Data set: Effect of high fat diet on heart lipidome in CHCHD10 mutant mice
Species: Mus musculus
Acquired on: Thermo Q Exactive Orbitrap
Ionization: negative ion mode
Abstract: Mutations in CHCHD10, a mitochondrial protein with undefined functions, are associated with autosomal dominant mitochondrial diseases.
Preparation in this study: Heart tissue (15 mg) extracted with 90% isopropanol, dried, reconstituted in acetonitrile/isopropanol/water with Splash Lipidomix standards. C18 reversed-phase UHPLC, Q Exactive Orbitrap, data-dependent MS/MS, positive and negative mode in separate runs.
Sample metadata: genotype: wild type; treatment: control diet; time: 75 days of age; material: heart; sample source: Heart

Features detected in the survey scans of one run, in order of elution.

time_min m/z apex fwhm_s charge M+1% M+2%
27.40 333.9388 1.4e5 10 - - -
27.40 401.9262 1.4e5 9 - - -
27.40 510.8825 1.3e5 9 - - -
27.40 877.8385 1.1e5 7 - - -
27.40 782.8341 1.0e5 10 - - -
27.40 503.8824 9.5e4 9 1 17 -
27.40 526.0155 7.5e4 7 1 17 -
27.40 661.9911 6.7e4 9 - - -
27.40 306.9198 6.5e4 11 - - -
27.40 729.9790 6.5e4 6 - - -
27.40 571.8704 5.5e4 10 - - -
27.40 639.8576 5.1e4 9 - - -
27.40 797.9664 4.7e4 6 - - -
27.40 580.8677 4.5e4 9 - - -
27.40 648.8554 4.5e4 7 - - -
27.42 724.8745 5.8e5 7 1 13 7
27.42 792.8622 4.4e5 6 1 12 -
27.42 860.8499 2.9e5 6 1 12 -
27.42 235.9265 2.1e5 7 1 19 -
27.42 249.9786 2.0e5 9 - - -
27.42 928.8375 1.6e5 6 1 26 -
27.42 996.8251 1.2e5 6 - - -
27.42 646.8585 1.2e5 9 - - -
27.42 439.8894 1.2e5 6 - - -
27.42 714.8457 1.1e5 9 - - -
27.42 643.8520 1.0e5 5 - - -
27.42 507.8767 9.8e4 7 - - -
27.42 575.8645 9.4e4 6 - - -
27.42 706.9410 8.9e4 9 1 40 37
27.42 435.8949 8.2e4 10 - - -
27.42 442.8950 8.1e4 10 - - -
27.42 711.8398 7.9e4 5 - - -
27.42 371.9016 7.7e4 7 - - -
27.42 805.5822 7.7e4 15 - - -
27.42 265.9512 7.2e4 12 - - -
27.42 850.8218 6.8e4 10 - - -
27.42 779.8272 6.4e4 5 - - -
27.42 1064.8150 6.0e4 5 - - -
27.42 918.8096 5.4e4 9 - - -
27.42 772.5308 4.7e4 17 - - -
27.42 233.9310 4.5e4 10 - - -
27.42 705.9455 4.4e4 10 - - -
27.42 1132.7990 4.4e4 5 - - -
27.44 604.8731 5.4e5 7 - - -
27.44 672.8609 4.4e5 7 - - -
27.44 536.8853 4.4e5 9 - - -
27.44 740.8485 3.6e5 6 - - -
27.44 808.8361 2.8e5 7 - - -
27.44 468.8977 2.6e5 9 1 5 -
27.44 876.8240 2.0e5 7 - - -
27.44 944.8116 1.5e5 6 1 51 -
27.44 514.8943 1.1e5 7 - - -
27.44 332.9226 1.0e5 10 - - -
27.44 1012.7997 9.5e4 6 1 61 -
27.44 582.8820 9.4e4 7 - - -
27.44 621.8640 8.9e4 11 - - -
27.44 553.8760 8.6e4 11 - - -
27.44 892.8003 8.6e4 7 - - -
27.44 689.8516 8.5e4 10 - - -
27.44 825.8262 8.4e4 6 - - -
27.44 650.8694 8.0e4 6 - - -
27.44 757.8384 7.9e4 9 - - -
27.44 1080.7866 7.0e4 6 1 42 -
27.44 718.8571 6.9e4 6 - - -
27.44 960.7861 6.5e4 7 - - -
27.44 446.9069 5.9e4 9 - - -
27.44 961.8023 5.5e4 6 - - -
27.44 662.8321 5.5e4 6 - - -
27.44 893.8145 5.4e4 7 - - -
27.44 766.8611 5.3e4 10 - - -
27.44 549.8655 5.1e4 9 - - -
27.44 594.8435 5.0e4 5 - - -
27.44 786.8438 5.0e4 5 - - -
27.44 617.8526 4.8e4 7 - - -
27.44 485.8883 4.7e4 16 - - -
27.44 362.9415 4.6e4 6 - - -
27.44 1028.7752 4.6e4 6 - - -
27.46 400.9101 1.3e5 10 - - -
27.46 756.8217 1.1e5 7 - - -
27.46 620.8470 1.1e5 10 - - -
27.46 824.8099 9.6e4 6 - - -
27.46 688.8350 8.9e4 9 - - -
27.46 552.8593 7.7e4 7 - - -
27.46 378.9193 7.0e4 10 - - -
27.46 396.8918 5.6e4 10 - - -
27.46 798.8111 5.6e4 11 - - -
27.46 685.8404 5.3e4 7 - - -
27.46 698.8744 4.6e4 12 - - -
27.48 834.8498 6.0e4 10 - - -
27.48 866.8008 5.6e4 11 - - -
27.48 556.8820 5.4e4 12 - - -
27.48 692.8571 5.0e4 9 - - -
27.48 630.8879 5.0e4 13 - - -
27.50 766.5416 1.5e5 10 - - -
27.50 792.5562 1.0e5 10 1 53 -
27.50 774.5467 8.2e4 15 1 52 -
27.50 730.8347 6.2e4 5 - - -
27.50 624.8697 6.0e4 10 - - -
27.50 858.5288 4.8e4 20 - - -
27.50 322.9051 4.5e4 14 - - -
27.50 746.8051 4.4e4 10 - - -
27.52 526.8703 6.2e4 10 - - -
27.52 458.8806 5.2e4 10 - - -
27.52 662.8431 4.6e4 5 - - -
27.52 390.8921 4.5e4 12 - - -
27.54 790.5417 2.4e5 10 1 47 -
27.54 804.5790 1.6e5 12 - - -
27.54 854.5943 1.4e5 9 1 49 25
27.54 747.5206 1.1e5 6 1 48 -
27.54 830.5949 7.7e4 9 1 51 -
27.54 832.6097 7.4e4 13 1 54 16
27.54 254.9175 4.8e4 12 - - -
27.56 885.5529 2.9e5 6 1 57 17
27.56 762.5105 1.5e5 6 1 51 -
27.56 802.5632 1.4e5 5 1 47 -
27.56 746.5156 1.1e5 16 - - -
27.56 788.5243 1.1e5 6 1 49 -
27.56 767.5450 1.0e5 18 - - -
27.56 828.5769 8.0e4 7 1 52 -
27.56 880.6072 6.8e4 17 - - -
27.56 581.5278 6.2e4 9 1 37 -
27.56 764.5252 6.1e4 7 - - -
27.56 609.5593 6.0e4 7 1 35 -
27.56 575.5405 5.8e4 7 1 38 -
27.56 592.5307 5.6e4 6 1 29 -
27.59 850.5632 2.3e5 6 1 54 -
27.59 826.5636 2.0e5 6 1 47 -
27.59 834.5318 7.3e4 17 1 56 -
27.73 346.0567 1.1e5 54 1 12 -
27.75 347.0407 1.1e5 69 - - -
27.77 354.0623 7.2e4 26 1 11 -
28.74 242.9440 6.2e4 88 - - -
28.76 321.9049 5.4e4 57 - - -
28.80 434.8729 5.4e4 54 - - -
28.91 372.9023 6.0e4 61 - - -
28.91 414.8908 5.4e4 59 - - -
28.93 304.9148 2.5e5 62 - - -
28.99 476.8613 5.5e4 54 - - -
29.06 293.1767 6.1e4 45 1 21 -
